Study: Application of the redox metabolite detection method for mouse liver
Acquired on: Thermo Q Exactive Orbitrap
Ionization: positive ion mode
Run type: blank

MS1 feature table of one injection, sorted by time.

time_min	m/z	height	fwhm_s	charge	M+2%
2.43	356.221	2.2e4	12	-	-
2.45	217.107	2.0e4	11	-	-
2.48	196.126	2.5e4	38	-	-
2.48	638.570	2.2e4	24	-	-
2.48	284.294	2.2e4	18	-	-
2.50	141.051	2.5e4	32	-	-
2.50	154.086	2.3e4	30	-	-
2.53	156.102	1.8e4	14	-	-
2.55	138.055	2.5e4	39	-	-
2.55	122.060	2.4e4	32	-	-
2.58	686.200	2.5e4	9	-	-
2.58	238.099	2.5e4	36	-	-
2.58	74.113	2.1e4	27	-	-
2.61	118.086	2.7e4	125	-	-
2.61	230.175	2.4e4	29	-	-
2.63	131.086	2.5e4	23	-	-
2.63	116.016	2.0e4	9	-	-
2.66	236.113	2.3e4	21	-	-
2.66	107.967	2.2e4	18	-	-
2.68	128.143	2.2e4	30	-	-
2.68	195.138	2.2e4	18	-	-
2.68	847.755	2.2e4	17	-	-
2.68	220.199	2.0e4	26	-	-
2.71	482.272	2.1e4	21	-	-
2.71	157.122	2.1e4	17	-	-
2.71	103.131	1.9e4	14	-	-
2.71	793.708	1.8e4	8	-	-
2.71	252.188	1.7e4	18	-	-
2.73	128.071	2.3e4	12	-	-
2.73	169.086	2.1e4	23	-	-
2.76	361.222	2.4e4	48	-	-
2.76	88.022	2.0e4	6	-	-
2.76	194.154	1.8e4	23	-	-
2.78	118.065	2.5e4	9	-	-
2.78	395.356	1.9e4	14	-	-
2.81	471.105	2.7e4	8	-	-
2.81	299.054	1.9e4	21	-	-
2.81	240.180	1.8e4	12	-	-
2.86	926.813	2.5e4	33	-	-
2.86	340.267	2.4e4	35	-	-
